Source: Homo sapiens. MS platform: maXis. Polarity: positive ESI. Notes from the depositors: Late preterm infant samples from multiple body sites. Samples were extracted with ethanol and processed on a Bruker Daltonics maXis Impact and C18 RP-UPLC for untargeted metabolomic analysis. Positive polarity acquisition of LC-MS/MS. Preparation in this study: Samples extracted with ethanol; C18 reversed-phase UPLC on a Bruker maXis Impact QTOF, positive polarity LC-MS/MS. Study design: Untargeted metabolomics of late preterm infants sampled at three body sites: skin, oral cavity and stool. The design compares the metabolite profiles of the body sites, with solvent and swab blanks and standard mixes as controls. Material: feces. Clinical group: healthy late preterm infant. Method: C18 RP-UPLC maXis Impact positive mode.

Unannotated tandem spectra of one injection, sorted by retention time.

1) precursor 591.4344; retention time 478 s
S >25%:
411.367, 412.370
M 5-25%:
589.436, 413.372
W <5%:
429.378, 393.359

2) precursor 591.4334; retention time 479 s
S >25%:
411.367, 412.370
M 5-25%:
589.435
W <5%:
413.375, 429.379

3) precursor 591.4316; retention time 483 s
S >25%:
589.437, 411.367, 412.372
W <5%:
411.313, 429.371, 413.376, 337.111

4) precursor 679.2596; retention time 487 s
S >25%:
365.139, 337.108
M 5-25%:
366.143, 338.112
W <5%:
184.076, 367.146, 339.117, 337.060, 514.413

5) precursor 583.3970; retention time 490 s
S >25%:
583.403
M 5-25%:
558.020, 476.003, 337.109, 175.133

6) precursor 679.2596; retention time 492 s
S >25%:
365.140, 337.108
M 5-25%:
366.144, 338.113
W <5%:
184.076, 367.144

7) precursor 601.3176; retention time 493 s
S >25%:
601.319, 315.100
M 5-25%:
527.243, 545.254, 259.036, 179.070, 499.247, 471.182
W <5%:
316.103, 546.257, 443.189, 501.262, 177.030, 528.248, 500.249, 445.200, 427.191, 472.182, 241.028, 213.031, 365.143, 371.129, 260.041, 415.116, 453.170, 397.105, 529.251, 215.045

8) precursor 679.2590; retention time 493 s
S >25%:
365.140, 337.108
M 5-25%:
366.142, 338.110
W <5%:
184.076, 367.148

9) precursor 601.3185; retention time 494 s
S >25%:
601.318, 315.099
M 5-25%:
527.243, 259.036, 545.254, 179.070, 499.249, 471.179, 528.247, 501.263
W <5%:
316.104, 443.184, 500.249, 546.255, 177.030, 445.203, 260.038, 472.185, 215.046, 371.129, 369.108, 197.079, 415.118, 159.019, 489.190, 180.073, 427.186, 241.026

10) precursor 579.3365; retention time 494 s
S >25%:
262.997, 180.992, 235.002
M 5-25%:
244.987, 319.060, 264.001, 237.054, 216.990, 152.996, 199.002, 162.980, 449.198, 393.133, 219.007
W <5%:
375.126, 293.117, 191.011, 291.066, 236.004, 337.071, 281.010, 245.991, 145.005, 347.132, 134.984, 265.005, 181.995, 523.275

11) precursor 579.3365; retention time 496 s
S >25%:
262.997, 180.991, 235.002
M 5-25%:
244.987, 319.061, 162.981, 216.991, 237.054, 264.001, 219.008, 199.000, 152.995, 449.200
W <5%:
291.064, 293.116, 393.132, 191.011, 375.125, 281.008, 236.006, 207.007, 188.997, 337.075, 145.005, 245.992, 134.985

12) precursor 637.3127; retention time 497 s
S >25%:
581.249, 393.090, 637.312, 525.185, 582.251, 337.026
M 5-25%:
526.191, 147.118, 394.095
W <5%:
469.122, 239.049, 583.257, 338.030, 189.164, 527.194

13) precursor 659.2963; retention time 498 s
S >25%:
659.297
M 5-25%:
337.113, 657.463

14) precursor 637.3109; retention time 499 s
S >25%:
581.249, 393.090, 637.312, 582.253, 525.184, 337.027
M 5-25%:
526.195, 469.124, 147.118, 337.105
W <5%:
583.254, 325.203, 239.043, 394.097, 189.166, 163.013

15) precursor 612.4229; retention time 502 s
S >25%:
612.422, 609.345
M 5-25%:
610.351, 608.874, 337.105
W <5%:
365.139, 175.138, 505.336

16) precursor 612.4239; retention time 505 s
S >25%:
612.424, 609.347, 610.348
M 5-25%:
608.881, 331.214, 337.110, 389.258
W <5%:
117.093, 610.409, 609.895, 175.137

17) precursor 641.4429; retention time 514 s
S >25%:
641.443
M 5-25%:
337.108
W <5%:
389.257, 284.269

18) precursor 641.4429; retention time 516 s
S >25%:
641.442
M 5-25%:
337.109
W <5%:
325.205, 117.094, 338.112, 638.555

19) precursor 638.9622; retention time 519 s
S >25%:
325.196, 389.256, 337.103, 117.093, 636.555, 365.136

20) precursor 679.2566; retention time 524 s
S >25%:
365.139, 337.107
M 5-25%:
366.143, 338.109
W <5%:
367.140

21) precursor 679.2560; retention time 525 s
S >25%:
365.139, 337.107
M 5-25%:
366.141, 338.111
W <5%:
367.144

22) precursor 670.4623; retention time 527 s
S >25%:
670.462
M 5-25%:
337.108
W <5%:
447.294, 650.617, 668.515, 389.253, 667.508

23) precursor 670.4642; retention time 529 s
S >25%:
670.462
W <5%:
337.106, 175.134, 186.125, 117.093, 407.204, 650.618, 447.299, 331.206, 157.103, 448.306, 262.256, 621.429, 390.252

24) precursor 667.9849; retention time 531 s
S >25%:
337.102, 280.263, 117.091, 666.440, 665.446, 447.297, 186.124, 650.606, 262.253, 524.493, 505.346, 281.273, 665.503

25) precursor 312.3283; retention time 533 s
S >25%:
149.061, 312.329, 105.035
M 5-25%:
88.077, 310.319
W <5%:
150.065

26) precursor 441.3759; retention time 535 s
S >25%:
441.377
M 5-25%:
287.240, 107.088, 109.106, 177.164, 149.132, 423.365, 135.119
W <5%:
438.504, 149.097, 121.100, 439.513, 189.164, 133.101, 191.184

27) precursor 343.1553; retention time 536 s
S >25%:
163.077, 105.034
M 5-25%:
106.038, 164.078, 165.085

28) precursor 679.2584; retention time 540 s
S >25%:
365.138, 337.106
M 5-25%:
366.140, 338.111
W <5%:
367.144

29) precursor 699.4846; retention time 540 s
S >25%:
184.075, 699.487
W <5%:
185.075, 447.300, 337.113, 505.344, 117.093

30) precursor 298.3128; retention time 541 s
S >25%:
298.312
W <5%:
184.886

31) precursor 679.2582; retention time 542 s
S >25%:
365.139, 337.107
M 5-25%:
366.141, 338.110
W <5%:
367.146

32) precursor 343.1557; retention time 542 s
S >25%:
105.035, 163.076
M 5-25%:
164.081, 106.036, 341.269, 299.311

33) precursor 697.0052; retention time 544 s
S >25%:
505.331, 186.127, 447.297, 175.134, 389.252, 184.074, 563.380, 337.096, 157.102, 117.093, 233.172, 664.623

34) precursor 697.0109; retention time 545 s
S >25%:
184.073, 447.296, 505.334, 175.139, 337.106, 389.258, 621.430, 97.061, 280.262, 664.629

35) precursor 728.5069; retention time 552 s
S >25%:
728.504
M 5-25%:
726.175, 725.840, 725.499, 184.075, 726.508
W <5%:
447.293, 542.496, 117.092, 726.845, 679.459, 621.423, 157.107, 186.125, 505.345, 724.986, 563.383, 337.107, 667.494, 726.573, 619.400

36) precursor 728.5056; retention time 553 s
S >25%:
728.505
M 5-25%:
725.839, 725.503, 726.175, 726.515, 184.074
W <5%:
447.297, 175.133, 563.380, 117.094, 679.463, 337.107, 389.257, 621.425, 505.338, 186.124, 313.200, 666.497, 157.119, 726.830, 622.426, 233.171, 619.413, 448.308, 371.242, 291.220, 725.428

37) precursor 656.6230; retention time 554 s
S >25%:
282.282, 638.610, 639.619, 337.107, 300.291, 338.111
M 5-25%:
264.270, 620.603, 339.116, 265.258, 301.294, 283.285, 621.607, 318.301, 268.267, 252.267, 656.619, 266.260
W <5%:
250.257, 340.117, 365.139

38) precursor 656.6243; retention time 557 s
S >25%:
638.615, 282.280, 639.617, 264.269, 300.290, 338.109, 337.105
M 5-25%:
339.110, 283.286, 620.607, 621.608, 268.268, 656.620, 265.254, 318.301, 301.294, 356.350, 270.283, 252.279, 340.118, 254.249, 309.288, 640.628, 272.263, 603.606, 319.309
W <5%:
138.057, 398.369

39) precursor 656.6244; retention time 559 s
S >25%:
282.281, 638.612, 264.270, 300.291, 639.617, 338.110, 620.600
M 5-25%:
339.114, 337.105, 283.285, 656.624, 265.255, 621.606, 301.294, 252.270, 268.268, 254.249, 270.279, 286.274, 236.238
W <5%:
254.286, 640.614, 121.102, 602.594, 250.252, 272.257, 273.269, 357.364

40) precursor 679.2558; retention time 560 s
S >25%:
365.138, 337.107, 366.142
M 5-25%:
338.110, 184.074
W <5%:
367.145, 664.628, 282.282

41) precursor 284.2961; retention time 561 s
S >25%:
284.297
M 5-25%:
266.288, 84.082, 228.896, 97.102, 116.975, 233.900, 115.965, 220.868, 210.882, 83.088, 238.881
W <5%:
251.909, 70.069, 246.906, 192.869, 98.096, 133.976, 203.883, 230.887, 258.892

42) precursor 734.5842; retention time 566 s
S >25%:
554.518, 282.280, 572.529, 555.520
M 5-25%:
300.290, 573.532, 264.270, 536.509, 283.283, 537.507, 272.260, 318.304, 184.074, 265.255, 556.522
W <5%:
574.536, 252.270, 518.498, 157.125, 115.076, 117.091, 233.173, 301.294, 108.086

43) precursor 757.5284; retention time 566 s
S >25%:
757.527
M 5-25%:
184.074
W <5%:
447.294, 563.375, 621.422, 389.252, 117.093, 175.133, 505.334, 186.124, 617.509, 157.105, 737.509, 157.123, 99.082, 445.232, 233.178, 448.300, 81.034, 331.210, 679.459, 622.407, 371.245, 313.205, 503.324, 564.381, 738.490, 87.046

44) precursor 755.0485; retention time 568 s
S >25%:
184.076, 447.297, 115.077, 621.422, 563.382, 117.091, 175.133, 389.255, 233.175, 505.339, 186.126, 680.472, 445.239, 617.519, 737.504
M 5-25%:
448.295, 331.210, 337.108

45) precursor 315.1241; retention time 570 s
S >25%:
149.060, 105.035
M 5-25%:
150.065
W <5%:
106.040, 95.049

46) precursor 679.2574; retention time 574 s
S >25%:
365.138, 337.106
M 5-25%:
366.141, 338.110
W <5%:
367.140, 282.283

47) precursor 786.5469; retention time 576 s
S >25%:
786.546
M 5-25%:
184.073, 447.298, 117.091
W <5%:
563.377, 186.126, 505.337, 389.256, 157.105, 506.344, 679.467, 175.134, 621.423, 157.125, 233.180, 617.514, 215.149, 737.513, 622.423, 337.108, 738.514, 99.078, 313.202, 390.254, 115.077, 371.241, 619.400

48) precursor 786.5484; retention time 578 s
S >25%:
786.546
M 5-25%:
447.296, 184.073, 117.091
W <5%:
505.337, 679.468, 175.135, 157.105, 389.251, 186.127, 621.419, 448.299, 115.076, 233.175, 506.342, 563.376, 737.503, 331.206, 244.170, 99.083, 643.536, 255.155, 622.413, 445.284, 738.517, 390.252, 177.124

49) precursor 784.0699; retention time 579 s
S >25%:
505.339, 563.380, 175.134, 737.506, 184.074, 389.253, 117.092, 679.461, 621.420, 447.290, 186.125, 233.175, 157.106, 564.382, 617.527, 81.031, 115.075, 622.426
M 5-25%:
331.213, 735.494, 448.291, 337.110, 371.242, 313.199, 445.274, 87.047, 244.168, 643.535

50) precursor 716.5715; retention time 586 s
S >25%:
264.270, 518.497
M 5-25%:
536.507, 252.270, 265.273, 282.280, 506.497, 519.498, 698.559, 537.510, 520.510, 272.259
W <5%:
699.562, 253.273, 507.501, 283.284, 266.281, 521.516

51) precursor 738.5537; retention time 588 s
S >25%:
738.551
W <5%:
735.517, 184.074, 736.504, 505.330
